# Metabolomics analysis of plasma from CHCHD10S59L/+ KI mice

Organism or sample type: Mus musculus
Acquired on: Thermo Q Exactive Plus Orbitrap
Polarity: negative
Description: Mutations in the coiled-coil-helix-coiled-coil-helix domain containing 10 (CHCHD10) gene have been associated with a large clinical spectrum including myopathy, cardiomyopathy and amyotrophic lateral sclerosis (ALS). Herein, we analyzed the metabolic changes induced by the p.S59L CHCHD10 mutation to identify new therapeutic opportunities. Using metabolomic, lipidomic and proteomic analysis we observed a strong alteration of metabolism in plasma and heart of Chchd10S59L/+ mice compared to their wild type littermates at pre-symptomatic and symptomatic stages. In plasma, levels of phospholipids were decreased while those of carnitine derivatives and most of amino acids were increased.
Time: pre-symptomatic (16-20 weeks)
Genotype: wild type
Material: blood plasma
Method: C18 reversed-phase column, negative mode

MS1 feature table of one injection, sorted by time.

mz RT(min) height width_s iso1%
118.926 2.65 2.8e5 3 -
61.987 2.67 2.4e5 2 -
99.924 2.68 4.1e5 3 -
61.987 2.70 2.3e5 3 -
323.029 2.72 3.6e5 11 12
173.045 2.72 1.9e5 5 -
118.926 2.73 3.4e5 5 -
103.039 2.73 4.1e5 10 -
119.034 2.73 3.1e5 15 -
99.924 2.74 4.1e5 2 -
115.039 2.75 3.4e5 14 -
101.023 2.75 3.2e5 451 -
99.924 2.78 3.9e5 2 -
157.862 2.79 2.7e5 5 -
118.926 2.79 2.4e5 2 -
173.008 2.81 6.7e5 11 -
61.987 2.81 2.4e5 14 -
118.926 2.82 2.5e5 2 -
129.018 2.82 3.4e5 12 -
119.034 2.83 2.9e5 11 -
99.924 2.83 3.8e5 2 -
118.926 2.84 2.5e5 2 -
147.065 2.84 3.4e5 5 10
118.926 2.89 2.4e5 2 -
103.039 2.91 3.6e5 55 -
118.926 2.91 2.7e5 3 -
99.925 2.92 4.2e5 6 -
131.034 2.95 1.4e6 5 5
99.924 2.97 3.7e5 2 -
118.926 2.98 2.8e5 4 -
61.987 2.99 2.1e5 3 -
146.938 3.04 2.0e5 364 -
205.071 3.04 3.3e5 5 -
119.034 3.05 2.8e5 4 -
99.925 3.07 4.1e5 6 -
118.926 3.07 2.7e5 6 -
118.926 3.14 2.4e5 1 -
99.925 3.15 4.1e5 5 -
323.029 3.15 1.9e5 11 -
118.926 3.26 2.5e5 11 -
99.925 3.27 4.2e5 9 -
352.854 3.31 4.6e5 200 -
113.925 3.37 2.1e5 75 -
165.074 3.38 5.1e5 5 -
324.914 3.39 2.8e5 4 11
308.995 3.39 7.5e5 6 8
294.030 3.39 2.0e5 6 16
147.044 3.39 1.8e5 5 14
299.936 3.39 2.0e5 4 -
232.059 3.40 4.3e5 6 12
99.925 3.41 5.0e5 6 -
113.925 3.41 2.2e5 2 -
370.128 3.43 2.2e5 6 22
118.926 3.43 2.5e5 7 -
147.065 3.46 2.8e5 6 -
118.926 3.57 2.5e5 9 -
118.926 3.61 2.4e5 1 -
118.926 3.64 2.2e5 1 -
118.926 3.65 2.3e5 2 -
118.926 3.68 2.3e5 2 -
198.936 3.72 8.1e5 253 -
118.926 3.74 2.3e5 3 -
205.936 3.78 1.9e5 284 -
245.114 3.82 2.7e5 6 -
99.925 3.85 3.9e5 4 -
118.926 3.86 2.5e5 7 -
113.023 3.86 2.3e5 71 -
163.941 3.86 2.1e5 294 -
113.023 3.90 2.6e5 15 8
118.926 3.91 2.4e5 9 -
117.055 3.95 2.8e5 6 7
179.936 4.00 2.4e5 327 -
118.926 4.13 2.4e5 8 -
99.925 4.14 4.1e5 19 -
118.926 4.22 2.2e5 4 -
118.926 4.25 2.3e5 2 -
90.932 4.25 1.9e5 29 -
75.007 4.34 9.5e5 453 -
308.099 4.35 2.4e5 311 -
233.931 4.44 2.9e5 380 -
118.926 4.44 2.6e5 11 4
61.987 4.48 2.7e5 96 -
144.066 4.49 6.2e5 6 -
118.926 4.49 2.3e5 4 -
117.018 4.52 2.1e5 19 -
283.069 4.56 4.7e5 4 11
215.868 4.61 7.6e5 137 -
118.926 4.64 2.5e5 7 -
387.115 4.66 3.6e5 1 -
118.926 4.68 2.4e5 6 -
117.018 4.71 2.5e5 11 -
90.932 4.74 2.0e5 29 -
132.867 4.78 2.0e5 33 -
219.845 4.78 2.0e5 112 -
119.034 4.79 3.2e5 104 -
118.926 4.79 2.4e5 3 -
128.034 4.82 4.2e5 267 -
118.926 4.84 2.5e5 4 -
117.018 4.85 2.6e5 21 7
102.956 4.85 8.1e5 1 -
179.055 4.85 6.1e5 1 -
119.034 4.85 3.8e5 127 -
342.000 4.85 3.0e5 1 -
104.953 4.85 2.7e5 1 -
225.061 4.85 2.5e5 1 -
222.044 4.87 6.3e5 7 -
159.065 4.88 3.7e5 7 8
117.055 4.88 4.1e5 5 7
92.927 4.89 4.9e5 1 -
102.956 4.89 4.7e5 1 -
215.033 4.89 3.4e5 1 -
94.924 4.89 3.0e5 2 -
235.082 4.90 1.9e5 4 13
309.110 4.91 2.7e5 3 17
118.926 4.91 2.7e5 7 -
118.926 5.01 2.7e5 6 -
236.093 5.01 2.2e5 5 -
164.071 5.02 3.4e5 5 -
326.125 5.03 8.3e5 5 16
113.925 5.05 2.6e5 17 -
342.000 5.09 2.1e5 1 -
285.910 5.10 2.2e5 154 -
118.926 5.14 2.8e5 5 -
241.083 5.15 8.4e5 3 11
287.089 5.15 6.7e5 3 13
277.060 5.15 2.2e5 3 12
289.050 5.16 1.9e5 3 12
102.956 5.19 7.5e5 1 -
215.033 5.19 7.3e5 1 -
92.927 5.19 7.1e5 1 -
231.932 5.19 6.6e5 109 -
160.841 5.19 6.5e5 1 -
162.838 5.19 6.4e5 1 -
94.924 5.19 5.5e5 2 -
122.893 5.19 5.1e5 149 -
217.865 5.19 5.0e5 141 -
342.000 5.19 4.9e5 1 -
157.862 5.19 4.5e5 146 -
209.833 5.19 4.2e5 110 -
132.867 5.19 3.1e5 10 -
159.859 5.19 2.6e5 159 -
104.953 5.19 2.5e5 1 -
163.846 5.19 2.4e5 110 -
187.941 5.19 2.3e5 24 -
164.835 5.19 2.2e5 1 -
124.006 5.19 2.2e5 1 -
118.926 5.23 2.6e5 5 -
117.918 5.25 2.0e5 17 -
144.923 5.26 7.2e5 67 -
118.926 5.26 2.6e5 1 -
187.061 5.26 9.9e5 3 9
99.925 5.27 6.0e5 90 -
131.034 5.27 4.6e5 139 -
61.987 5.27 3.1e5 96 -
333.041 5.27 4.1e5 4 15
407.173 5.27 3.9e5 3 28
113.925 5.27 3.3e5 19 -
429.155 5.27 3.1e5 3 26
116.049 5.27 3.0e5 4 -
552.096 5.27 2.1e5 3 32
394.011 5.28 4.8e5 4 18
287.044 5.28 3.7e5 4 13
338.947 5.28 2.5e5 3 13
261.042 5.28 2.3e5 4 12
336.950 5.28 2.0e5 3 -
348.006 5.28 8.7e5 4 13
118.926 5.30 2.6e5 2 -
352.065 5.31 2.2e5 3 14
118.926 5.35 2.7e5 2 -
118.926 5.37 2.5e5 2 -
118.926 5.41 2.7e5 2 -
207.836 5.42 7.0e5 100 -
205.839 5.42 6.6e5 112 -
197.808 5.42 2.7e5 36 -
209.834 5.42 2.3e5 93 -
195.810 5.42 2.2e5 37 -
213.004 5.42 2.2e5 5 10
101.060 5.42 2.1e5 35 -
113.925 5.43 3.1e5 11 -
146.053 5.43 1.9e5 32 -
118.926 5.46 2.8e5 3 -
230.103 5.48 2.0e5 4 12
118.926 5.49 2.4e5 2 -
118.926 5.52 2.5e5 2 -
118.926 5.54 2.6e5 4 -
496.100 5.57 2.5e5 2 21
414.097 5.59 7.2e5 3 21
125.023 5.60 1.9e5 8 -
195.077 5.64 3.4e5 4 12
158.081 5.64 1.1e6 3 7
118.926 5.64 2.6e5 7 -
286.091 5.66 3.3e5 3 9
184.061 5.66 4.0e5 4 11
113.925 5.70 3.0e5 14 -
176.038 5.71 4.3e5 5 -
202.018 5.73 2.1e5 4 -
99.925 5.74 5.6e5 3 -
357.083 5.74 3.7e5 3 13
315.139 5.74 1.9e5 3 21
118.926 5.75 2.6e5 2 -
118.926 5.78 2.8e5 1 -
200.092 5.78 2.0e5 3 -
153.055 5.79 6.8e5 3 10
109.065 5.79 9.1e5 3 9
171.066 5.79 5.3e5 3 10
365.136 5.82 4.9e5 4 -
118.926 5.83 2.6e5 1 -
118.926 5.87 2.7e5 1 -
297.157 5.88 3.2e5 3 15
118.926 5.88 2.7e5 1 -
200.092 5.92 1.2e6 3 9
395.194 5.94 3.4e5 6 19
154.061 5.94 2.0e5 15 -
164.035 5.94 1.9e5 9 -
93.033 5.95 3.2e5 4 13
118.926 5.96 2.8e5 5 -
117.918 5.98 2.0e5 39 -
118.926 5.98 2.8e5 1 -
287.017 5.99 2.8e5 3 12
118.926 6.00 2.4e5 1 -
424.086 6.01 1.9e5 3 17
187.061 6.02 3.2e5 5 8
118.926 6.02 2.6e5 2 -
328.163 6.03 3.0e5 3 13
118.926 6.06 2.8e5 2 -
202.108 6.06 2.4e5 3 -
118.926 6.14 2.7e5 2 -
136.871 6.15 3.0e5 80 -
118.926 6.15 2.6e5 2 -
236.048 6.15 2.0e5 3 17
208.061 6.18 7.4e5 4 12
146.960 6.18 2.8e5 135 -
117.918 6.19 2.0e5 10 -
118.926 6.23 3.0e5 1 -
168.066 6.23 2.4e5 4 12
279.139 6.23 2.0e5 3 -
146.053 6.27 4.2e5 56 -
259.130 6.27 3.2e5 3 15
202.108 6.28 6.9e5 3 12
101.060 6.28 4.7e5 56 -
156.066 6.28 2.4e5 4 -
118.926 6.29 2.6e5 3 -
289.974 6.32 2.8e5 59 14
164.927 6.34 4.2e5 140 -
347.004 6.34 3.2e5 1 -
248.961 6.34 2.9e5 2 -
160.841 6.34 2.6e5 6 -
118.926 6.34 2.6e5 3 -
162.838 6.34 2.5e5 7 -
167.032 6.35 8.1e5 51 -
99.925 6.39 6.9e5 41 -
144.045 6.40 4.3e5 5 -
118.926 6.40 2.6e5 2 -
185.045 6.44 3.6e5 3 8
169.014 6.44 3.5e5 4 9
118.926 6.45 3.1e5 4 -
190.054 6.46 5.7e5 4 -
61.987 6.48 2.9e5 21 -
259.130 6.49 1.4e6 3 12
96.968 6.49 4.2e5 47 -
118.926 6.49 2.6e5 1 -
236.060 6.50 2.1e5 5 -
99.925 6.51 6.7e5 11 -
222.077 6.51 1.9e5 4 13
118.926 6.52 2.7e5 1 -
102.956 6.52 4.8e5 25 -
285.182 6.52 2.1e5 3 15
118.926 6.56 2.8e5 2 -
118.926 6.58 2.6e5 1 -
337.144 6.60 7.3e5 3 15
146.960 6.60 2.9e5 26 -
118.926 6.61 2.7e5 3 -
344.999 6.64 2.4e5 2 -
219.087 6.66 5.7e5 27 -
118.926 6.67 2.7e5 4 -
132.867 6.71 3.5e5 70 -
139.039 6.72 3.7e5 26 10
118.926 6.73 2.7e5 3 -
202.108 6.73 7.7e5 4 11
328.163 6.76 2.6e5 3 13
289.051 6.76 2.2e5 4 -
321.149 6.77 1.0e6 3 14
206.043 6.77 2.0e5 4 -
250.033 6.77 7.7e5 3 11
123.031 6.77 5.0e5 3 6
122.024 6.77 2.4e5 5 9
182.045 6.77 1.1e6 3 9
314.209 6.77 3.8e5 3 13
272.016 6.78 1.9e5 4 -
118.926 6.78 2.5e5 2 -
118.926 6.80 2.6e5 1 -
61.987 6.81 3.2e5 87 -
102.956 6.81 2.9e5 8 -
118.926 6.83 2.9e5 5 -
146.960 6.85 3.3e5 18 -
127.039 6.85 4.2e5 4 7
132.867 6.85 3.1e5 11 -
217.984 6.88 2.2e5 8 -
226.108 6.89 5.0e5 5 -
342.204 6.91 2.2e5 3 25
118.926 6.92 2.8e5 3 -
279.102 6.92 4.0e5 3 12
293.115 6.94 6.7e5 4 15
145.076 6.96 3.0e5 5 -
251.114 6.96 2.6e5 7 -
146.960 6.98 2.9e5 5 -
143.070 6.99 6.4e5 3 10
118.926 7.01 2.7e5 4 -
158.081 7.01 4.8e5 4 9
102.956 7.02 2.8e5 10 -
118.926 7.04 2.6e5 2 -
109.028 7.04 2.4e5 11 -
118.926 7.05 2.5e5 1 -
114.933 7.08 5.1e5 262 -
425.103 7.09 3.4e5 3 20
236.010 7.10 3.5e5 4 11
277.977 7.10 2.1e5 4 -
308.009 7.11 3.1e5 4 16
119.034 7.14 3.5e5 21 -
132.867 7.14 4.9e5 31 -
344.999 7.14 2.0e5 2 -
261.008 7.18 3.2e5 6 -
118.926 7.19 2.7e5 4 -
239.997 7.22 3.0e5 5 11
244.119 7.25 1.4e6 6 12
118.926 7.25 2.6e5 2 -
226.108 7.26 4.6e5 6 11
99.925 7.27 9.2e5 43 -
125.872 7.27 2.2e5 8 -
225.897 7.28 6.9e5 136 -
157.862 7.28 4.1e5 15 -
134.874 7.28 3.3e5 108 -
178.977 7.28 2.1e5 136 -
136.871 7.28 4.1e5 125 -
197.902 7.28 3.3e5 13 -
219.845 7.28 2.1e5 5 -
215.868 7.29 1.1e6 8 -
122.893 7.29 5.0e5 12 -
314.173 7.29 4.4e5 3 14
201.076 7.29 3.9e5 16 11
159.859 7.29 2.8e5 8 -
229.874 7.29 1.8e5 6 -
173.925 7.29 3.1e5 6 -
227.894 7.29 2.4e5 9 -
217.865 7.30 7.0e5 8 -
119.034 7.30 3.5e5 23 -
363.027 7.30 2.7e5 3 14
211.918 7.30 2.6e5 85 -
134.864 7.30 2.4e5 99 -
111.080 7.30 2.0e5 4 -
308.073 7.30 1.9e5 3 -
240.085 7.30 1.4e6 3 9
144.923 7.31 1.1e6 127 -
203.092 7.31 2.9e5 5 14
180.033 7.32 6.5e5 8 -
118.926 7.32 2.8e5 2 -
118.926 7.35 2.5e5 2 -
341.088 7.36 1.8e5 3 16
96.968 7.38 3.6e5 18 -
131.070 7.40 4.5e5 3 8
220.119 7.42 2.2e5 6 11
201.889 7.43 2.4e5 8 -
118.926 7.44 2.9e5 5 -
190.928 7.46 2.3e5 367 -
230.997 7.46 1.2e6 6 9
118.926 7.46 2.9e5 5 -
332.126 7.46 1.9e5 3 25
170.082 7.47 4.2e5 4 -
317.092 7.47 2.1e5 7 -
144.923 7.49 8.6e5 1 -
246.992 7.49 2.4e5 7 -
243.135 7.54 6.4e5 4 -
202.108 7.54 2.7e5 4 12
203.056 7.54 1.9e5 18 11
202.018 7.55 3.0e5 5 10
160.069 7.56 3.2e5 25 -
118.926 7.56 2.7e5 4 -
107.049 7.56 2.2e5 3 -
90.932 7.58 2.2e5 214 -
165.019 7.60 2.6e5 45 -
331.140 7.61 2.8e5 7 -
285.135 7.62 1.9e5 7 -
146.960 7.63 3.8e5 48 -
328.990 7.63 2.7e5 4 -
208.065 7.63 2.1e5 5 -
118.926 7.64 2.7e5 3 -
295.140 7.67 2.8e5 5 15
179.071 7.69 3.1e5 3 14
119.034 7.69 3.1e5 14 -
216.124 7.69 2.4e5 3 11
118.926 7.70 2.6e5 5 -
121.028 7.70 2.3e5 44 -
181.048 7.70 5.0e5 23 -
235.072 7.70 4.2e5 4 14
144.923 7.73 9.9e5 34 -
132.867 7.73 3.7e5 60 -
155.071 7.73 2.1e5 4 -
299.198 7.75 2.0e5 4 19
327.073 7.76 1.3e6 4 17
118.926 7.76 2.9e5 2 -
